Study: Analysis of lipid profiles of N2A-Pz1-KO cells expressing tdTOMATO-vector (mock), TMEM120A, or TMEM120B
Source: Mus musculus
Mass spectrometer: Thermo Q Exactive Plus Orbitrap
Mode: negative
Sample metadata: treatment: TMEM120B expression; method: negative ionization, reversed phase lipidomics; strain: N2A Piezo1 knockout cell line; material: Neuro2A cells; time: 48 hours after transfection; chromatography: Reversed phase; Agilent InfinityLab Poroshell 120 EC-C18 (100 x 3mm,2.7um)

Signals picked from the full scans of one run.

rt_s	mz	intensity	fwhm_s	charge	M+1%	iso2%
851	921.3136	5.7e4	6	-	-	-
851	461.0145	5.0e4	3	-	-	-
852	875.6173	1.3e5	13	1	50	-
852	627.5118	1.2e5	12	-	-	-
852	626.5279	1.1e5	8	-	-	-
852	533.9999	1.0e5	45	-	-	-
852	748.5698	9.7e4	9	-	-	-
852	810.5645	8.3e4	14	-	-	-
852	1030.7437	5.7e4	15	-	-	-
852	1010.6317	5.2e4	7	-	-	-
852	298.1562	5.1e4	8	-	-	-
852	653.5472	1.7e5	10	-	-	-
852	848.5980	1.3e5	8	-	-	-
852	481.4259	1.3e5	12	-	-	-
852	845.6499	9.0e4	11	-	-	-
852	289.0315	5.6e4	11	-	-	-
852	297.2798	5.2e4	9	-	-	-
852	318.9045	4.7e4	13	-	-	-
853	955.6490	1.8e5	11	-	-	-
853	876.5762	8.8e4	13	-	-	-
853	834.5647	8.3e4	15	-	-	-
853	839.5668	6.6e4	7	-	-	-
853	859.6467	2.7e5	9	-	-	-
853	782.5716	2.2e5	11	-	-	-
853	935.6592	9.5e4	17	-	-	-
853	677.6831	5.6e4	10	-	-	-
854	844.6462	2.2e5	14	-	-	-
854	922.6566	1.5e5	14	1	63	-
854	793.6177	1.1e5	21	-	-	-
854	834.6244	1.1e5	8	-	-	-
854	654.5508	7.2e4	10	-	-	-
854	241.1446	6.3e4	21	-	-	-
854	709.5634	6.1e4	8	-	-	-
854	644.4993	6.0e4	6	-	-	-
854	1004.7285	5.3e4	12	-	-	-
854	668.5152	4.8e4	5	-	-	-
854	289.0341	4.9e4	12	-	-	-
854	880.6101	4.7e4	12	-	-	-
855	827.5629	2.3e5	12	-	-	-
855	699.5218	1.9e5	11	-	-	-
855	705.6778	1.6e5	11	1	54	-
855	783.5754	1.4e5	8	-	-	-
855	820.6363	1.1e5	5	-	-	-
855	782.5870	8.5e4	13	-	-	-
855	468.4056	7.5e4	10	-	-	-
855	686.5671	5.5e4	6	-	-	-
855	857.6783	3.1e5	15	1	50	20
855	681.5322	5.6e4	7	-	-	-
855	239.0956	5.4e4	6	-	-	-
855	343.2852	5.0e4	11	-	-	-
856	947.3408	1.1e5	10	-	-	-
856	407.3893	1.0e5	16	-	-	-
856	601.4601	9.6e4	11	-	-	-
856	759.5795	2.5e5	12	1	68	29
856	685.5640	1.5e5	15	-	-	-
856	599.5285	1.4e5	12	1	38	-
856	1118.2921	1.2e5	12	1	40	-
856	669.5112	1.1e5	11	-	-	-
856	651.9120	9.2e4	32	-	-	-
856	810.6081	7.0e4	7	-	-	-
856	783.5908	6.3e4	7	-	-	-
857	888.6339	2.8e5	14	-	-	-
857	758.5731	2.2e5	10	-	-	-
857	555.4419	1.6e5	10	-	-	-
857	868.6465	1.5e5	12	1	54	-
857	466.4708	1.4e5	17	-	-	-
857	810.5984	9.0e4	16	-	-	-
858	675.5220	2.9e5	11	1	50	-
858	946.3374	2.7e5	10	-	-	-
858	742.5757	1.7e5	12	-	-	-
858	482.4212	1.1e5	5	-	-	-
858	628.4794	7.7e4	9	-	-	-
858	217.0030	6.4e4	11	-	-	-
858	676.5901	6.2e4	12	-	-	-
858	613.5052	6.1e4	8	-	-	-
858	627.4763	5.6e4	12	-	-	-
858	315.2288	5.0e4	9	-	-	-
858	705.5647	3.6e5	11	1	23	-
858	626.5479	3.5e5	11	-	-	-
858	809.6050	2.7e5	17	-	-	-
858	889.6371	2.2e5	11	1	29	-
858	625.5798	1.2e5	10	-	-	-
858	556.4452	7.0e4	11	-	-	-
859	820.5876	2.3e5	11	1	57	-
859	852.5772	1.4e5	12	-	-	-
859	916.6554	1.3e5	13	-	-	-
859	896.6681	6.9e4	12	-	-	-
859	538.4919	5.4e4	11	-	-	-
859	837.6280	4.7e4	10	-	-	-
859	410.4083	4.6e4	7	-	-	-
859	624.9192	7.7e4	18	-	-	-
859	654.4948	5.9e4	11	-	-	-
859	788.9774	5.1e4	12	-	-	-
859	864.5734	4.8e4	4	-	-	-
860	735.5786	1.2e5	9	-	-	-
860	239.0597	1.0e5	49	-	-	-
860	717.5814	6.6e4	16	-	-	-
860	926.6124	6.3e4	21	-	-	-
860	204.9403	5.0e4	10	-	-	-
860	835.6198	3.2e5	17	-	-	-
860	733.5856	1.9e5	12	-	-	-
860	627.5510	1.3e5	12	-	-	-
860	927.6799	1.1e5	11	1	58	-
860	676.6707	9.9e4	12	-	-	-
860	836.6592	9.4e4	13	-	-	-
860	853.5803	6.0e4	15	-	-	-
861	886.6568	2.9e5	17	1	60	-
861	527.3949	7.9e4	11	-	-	-
861	611.5734	7.6e4	10	-	-	-
861	713.5372	5.5e4	9	-	-	-
861	894.6617	3.5e5	16	1	65	-
861	725.5366	1.5e5	13	-	-	-
861	537.4884	1.4e5	12	-	-	-
861	695.5287	8.7e4	10	-	-	-
861	557.4785	6.8e4	7	-	-	-
861	477.0272	6.6e4	16	-	-	-
861	211.1339	6.3e4	12	-	-	-
861	711.5793	5.3e4	11	-	-	-
862	812.5808	3.0e5	15	-	-	-
862	908.6983	2.9e5	14	1	53	-
862	568.5504	2.1e5	10	1	25	-
862	882.6610	1.4e5	16	1	67	-
862	821.6328	6.5e4	8	-	-	-
862	808.6022	2.8e5	16	-	-	-
862	675.6675	1.9e5	9	-	-	-
862	785.5936	9.7e4	11	-	-	-
862	583.4942	7.8e4	12	-	-	-
862	609.9021	7.8e4	77	-	-	-
862	836.5822	7.5e4	12	1	57	-
862	888.6627	6.4e4	10	-	-	-
862	910.6565	6.0e4	5	-	-	-
862	821.5681	5.0e4	3	-	-	-
863	781.5969	3.5e5	13	1	24	-
863	836.6256	1.8e5	12	-	-	-
863	743.5797	8.0e4	16	-	-	-
863	845.6493	7.9e4	5	-	-	-
863	690.5726	6.9e4	9	-	-	-
863	941.6698	6.4e4	12	-	-	-
863	797.6512	6.3e4	5	-	-	-
863	239.0956	5.8e4	5	-	-	-
863	509.4573	5.0e4	5	-	-	-
863	645.5582	7.7e4	9	-	-	-
863	804.5939	6.9e4	6	-	-	-
863	740.6418	6.2e4	8	-	-	-
864	877.6662	3.4e5	11	-	-	-
864	825.6053	1.3e5	12	1	67	-
864	954.7013	1.2e5	16	-	-	-
864	622.5200	5.0e4	3	-	-	-
864	850.6490	1.9e5	12	-	-	-
864	784.5886	1.1e5	9	-	-	-
865	820.6462	1.8e5	12	-	-	-
865	933.7087	1.4e5	15	-	-	-
865	999.5732	7.5e4	10	-	-	-
865	734.5894	6.1e4	4	-	-	-
865	761.5966	5.1e4	10	-	-	-
866	639.5206	1.4e5	16	1	43	-
866	592.5669	8.6e4	8	-	-	-
866	813.5840	1.6e5	14	-	-	-
866	665.5362	1.3e5	16	-	-	-
866	288.9943	1.1e5	219	-	-	-
866	768.5933	7.7e4	13	-	-	-
866	702.6052	7.5e4	7	-	-	-
866	852.6130	7.1e4	15	-	-	-
866	458.4102	5.6e4	4	-	-	-
867	934.7132	2.2e5	15	-	-	-
867	821.6491	8.0e4	19	-	-	-
867	431.3661	5.4e4	5	-	-	-
867	225.1496	4.7e4	10	-	-	-
867	422.4083	3.8e5	10	-	-	-
867	639.5766	2.8e5	12	-	-	-
867	227.0540	1.5e5	37	-	-	-
867	920.6403	5.5e4	3	-	-	-
867	663.5334	5.4e4	5	-	-	-
867	906.6613	4.5e4	9	-	-	-
868	628.5439	3.4e5	12	1	47	33
868	654.5949	3.0e5	10	1	20	-
868	869.6957	2.7e5	12	1	37	-
868	953.6982	2.2e5	15	-	-	-
868	464.4111	8.2e4	17	-	-	-
868	690.5410	7.8e4	11	-	-	-
868	213.1497	7.3e4	108	-	-	-
868	698.5954	7.1e4	8	-	-	-
868	861.6720	5.8e4	10	-	-	-
868	215.0924	5.3e4	16	-	-	-
868	456.4107	5.1e4	3	-	-	-
868	526.4474	5.1e4	7	-	-	-
868	956.6614	3.5e5	13	-	-	-
868	774.5950	2.3e5	9	-	-	-
868	936.6717	2.1e5	13	-	-	-
868	850.6141	1.7e5	13	1	72	-
868	1032.7595	1.4e5	10	1	75	-
868	925.6758	9.1e4	17	-	-	-
868	1129.5937	8.2e4	11	-	-	-
868	583.5670	7.3e4	12	-	-	-
868	501.4136	7.3e4	10	-	-	-
868	785.6100	5.6e4	4	-	-	-
868	516.4187	5.4e4	7	-	-	-
868	488.3823	4.7e4	7	-	-	-
868	790.5983	4.6e4	8	-	-	-
869	701.5698	3.4e5	11	-	-	-
869	877.6324	2.3e5	12	1	49	-
869	728.5773	2.2e5	15	1	34	-
869	457.4069	1.7e5	9	-	-	-
869	488.8947	1.5e5	382	-	-	-
869	940.6667	1.1e5	15	-	-	-
869	908.6774	1.0e5	13	-	-	-
869	226.0577	9.2e4	25	-	-	-
869	636.5937	8.0e4	10	-	-	-
869	423.4116	7.4e4	8	-	-	-
869	834.5299	5.7e4	4	-	-	-
869	897.7094	5.7e4	9	-	-	-
869	232.9754	5.1e4	8	-	-	-
869	297.2798	4.7e4	9	-	-	-
869	671.5267	3.2e5	10	1	44	-
869	689.5863	1.4e5	17	-	-	-
869	674.5032	1.1e5	8	-	-	-
869	861.7007	9.5e4	9	-	-	-
869	1011.7666	8.0e4	8	-	-	-
869	431.3368	8.0e4	29	-	-	-
869	963.6930	7.6e4	8	-	-	-
869	958.6679	7.0e4	13	-	-	-
869	666.5394	6.7e4	11	-	-	-
869	631.5445	6.6e4	10	-	-	-
869	640.5791	6.1e4	7	-	-	-
869	289.0306	5.6e4	16	-	-	-
869	920.6768	5.1e4	13	-	-	-
869	823.5840	4.6e4	6	-	-	-
870	477.4675	2.1e5	16	1	45	-
870	924.6722	1.3e5	15	-	-	-
870	857.6959	6.3e4	9	-	-	-
870	492.4865	2.0e5	13	-	-	-
870	689.5376	1.5e5	12	-	-	-
870	664.5883	1.4e5	15	1	47	-
870	702.5729	1.4e5	11	-	-	-
870	477.3924	1.4e5	11	-	-	-
870	737.5946	1.3e5	11	1	40	-
870	937.6752	1.1e5	13	-	-	-
870	670.5309	9.3e4	9	-	-	-
870	909.6811	7.2e4	11	-	-	-
870	270.2519	5.3e4	7	-	-	-
871	822.6031	3.5e5	12	-	-	-
871	744.5911	3.4e5	10	1	41	-
871	957.6648	2.1e5	14	-	-	-
871	884.6780	1.9e5	10	1	46	-
871	876.6292	9.9e4	10	-	-	-
871	962.6898	9.7e4	13	-	-	-
871	854.5934	7.5e4	13	-	-	-
871	881.6128	7.1e4	4	-	-	-
871	463.4519	6.9e4	18	-	-	-
871	887.5679	5.3e4	3	-	-	-
871	714.5980	2.7e5	10	-	-	-
871	630.4953	2.4e5	10	-	-	-
871	603.4757	1.8e5	9	1	43	36
871	982.6766	1.7e5	11	1	58	-
871	747.7241	1.6e5	10	1	48	-
871	696.5482	1.3e5	10	-	-	-
871	856.6920	1.3e5	10	-	-	-
871	699.5794	1.2e5	8	-	-	-
871	838.5983	9.5e4	17	-	-	-
871	313.0784	7.9e4	57	-	-	-
871	759.6056	7.7e4	17	-	-	-
871	479.0244	6.0e4	16	-	-	-
871	567.4824	5.8e4	11	-	-	-
871	461.0146	5.6e4	8	-	-	-
872	654.5590	2.6e5	10	-	-	-
872	766.6381	1.4e5	11	-	-	-
872	656.5452	7.7e4	9	-	-	-
872	690.5541	6.7e4	15	-	-	-
872	709.6017	6.3e4	8	-	-	-
872	685.5636	5.9e4	20	-	-	-
872	715.5528	2.6e5	10	1	52	-
872	631.4879	1.2e5	11	-	-	-
873	782.6096	3.4e5	12	1	58	25
873	682.5852	1.9e5	12	1	33	-
873	903.6474	1.0e5	12	1	57	-
873	880.6095	9.0e4	16	-	-	-
873	690.6053	6.9e4	19	-	-	-
873	741.6239	5.5e4	5	-	-	-
873	823.6066	2.1e5	11	-	-	-
873	950.6905	1.5e5	13	1	54	-
873	885.7091	9.4e4	11	-	-	-
873	1037.7815	7.1e4	6	-	-	-
873	962.7854	6.7e4	11	-	-	-
873	874.0823	6.7e4	10	-	-	-
873	598.5859	6.3e4	8	-	-	-
873	807.5897	5.4e4	5	-	-	-
873	1012.7698	5.3e4	6	-	-	-
874	917.6684	7.4e4	11	-	-	-
874	581.5626	6.8e4	5	-	-	-
874	427.0537	6.4e4	22	-	-	-
874	788.9772	5.9e4	17	-	-	-
874	909.6444	4.6e4	5	-	-	-
874	680.5766	3.4e5	10	-	-	-
874	836.6698	3.0e5	13	-	-	-
874	656.5106	3.0e5	12	1	36	-
874	888.6728	2.0e5	16	-	-	-
874	700.5180	1.6e5	10	-	-	-
874	740.6200	1.2e5	12	-	-	-
874	767.6413	8.4e4	12	-	-	-
874	724.6470	7.7e4	13	-	-	-
874	770.6094	7.6e4	11	-	-	-
874	734.5984	7.5e4	8	-	-	-
874	821.5682	5.8e4	10	-	-	-
874	477.0275	5.1e4	10	-	-	-
875	727.5527	3.0e5	10	-	-	-
875	787.6115	2.3e5	10	-	-	-
875	566.4791	1.4e5	12	-	-	-
875	683.5312	1.1e5	12	-	-	-
875	317.2503	1.1e5	48	-	-	-
875	811.6215	9.5e4	15	-	-	-
875	632.4916	7.0e4	12	-	-	-
875	315.2540	4.9e4	7	-	-	-
876	705.5586	3.8e5	6	1	17	-
876	409.4050	3.7e5	12	1	29	-
876	723.5595	2.9e5	10	-	-	-
876	706.5277	1.4e5	10	-	-	-
876	837.6386	1.3e5	13	1	39	-
876	896.6775	9.2e4	13	-	-	-
876	874.5848	8.5e4	8	-	-	-
876	447.4207	7.4e4	11	-	-	-
876	443.0664	6.5e4	27	-	-	-
876	655.5074	2.7e5	10	-	-	-
876	733.5959	2.5e5	12	-	-	-
876	849.6246	2.0e5	13	-	-	-
876	345.2816	1.5e5	40	-	-	-
876	685.5426	1.1e5	9	1	50	-
876	680.5131	7.7e4	14	-	-	-
876	642.5599	4.9e4	6	-	-	-
877	846.6625	3.5e5	18	1	50	-
877	942.6823	2.5e5	13	-	-	-
877	747.5592	1.3e5	10	-	-	-
877	788.6151	1.1e5	11	-	-	-
877	682.5279	2.1e5	12	-	-	-
877	739.6104	1.1e5	11	-	-	-
877	657.5035	7.6e4	10	-	-	-
877	318.9045	6.3e4	5	-	-	-
877	315.2288	6.0e4	9	-	-	-
877	594.9632	5.2e4	18	-	-	-
877	764.6153	5.1e4	7	-	-	-
878	848.6203	2.9e5	12	-	-	-
878	1043.5986	2.6e5	11	1	55	-
878	927.6101	2.5e5	10	1	40	-
878	876.7177	1.5e5	10	-	-	-
878	510.4525	1.5e5	12	1	49	-
878	567.5556	1.4e5	11	-	-	-
878	724.5630	1.3e5	10	-	-	-
878	669.5784	1.0e5	11	-	-	-
878	641.5365	1.0e5	11	-	-	-
878	932.7207	9.8e4	12	1	50	-
878	837.6723	8.1e4	10	-	-	-
878	694.6275	7.9e4	9	-	-	-
878	775.6144	6.5e4	18	-	-	-
878	681.5058	6.0e4	7	-	-	-
879	955.7135	2.8e5	12	1	65	-
879	741.5683	2.0e5	11	-	-	-
879	863.6532	1.6e5	13	-	-	-
879	717.7137	1.4e5	10	1	63	-
879	565.5202	1.3e5	14	-	-	-
879	765.5698	1.2e5	10	1	66	-
879	1046.5730	1.1e5	7	-	-	-
879	889.6761	1.1e5	17	-	-	-
879	654.5786	1.0e5	10	1	53	-
879	432.8678	9.7e4	216	-	-	-
879	810.6171	7.9e4	13	-	-	-
879	707.5312	7.5e4	10	-	-	-
879	554.4790	6.7e4	11	-	-	-
879	701.5948	6.1e4	12	-	-	-
879	745.6125	5.6e4	9	-	-	-
879	810.6841	4.6e4	3	-	-	-
879	935.7241	1.9e5	13	-	-	-
879	840.6139	1.9e5	12	1	56	-
879	679.5101	1.5e5	10	-	-	-
879	691.5532	8.2e4	16	-	-	-
879	897.6810	7.2e4	7	-	-	-
879	930.5845	6.6e4	5	-	-	-
879	232.9754	5.0e4	20	-	-	-
880	566.5518	3.8e5	10	-	-	-
880	1030.5786	2.4e5	10	1	62	-
880	914.6878	1.6e5	16	-	-	-
880	695.5957	1.3e5	10	-	-	-
880	763.6116	1.2e5	11	-	-	-
880	465.3073	1.1e5	197	-	-	-
880	937.7315	1.0e5	10	-	-	-
880	682.5617	8.3e4	10	-	-	-
880	722.5632	7.2e4	9	-	-	-
880	768.6746	6.7e4	8	-	-	-
880	466.4709	5.0e4	3	-	-	-
880	289.0307	5.0e4	6	-	-	-
880	743.6607	4.5e4	2	-	-	-
880	849.6648	1.9e5	13	-	-	-
880	922.6927	1.5e5	12	-	-	-
880	943.6856	1.4e5	9	-	-	-
880	866.6302	6.7e4	13	-	-	-
881	507.5144	3.1e5	20	1	42	-
881	611.5259	1.8e5	10	1	47	-
881	571.5339	1.2e5	9	1	45	48
881	962.7470	8.2e4	13	1	58	-
881	864.6564	7.4e4	11	-	-	-
881	1047.5768	6.5e4	5	-	-	-
881	693.6246	2.8e5	15	-	-	-
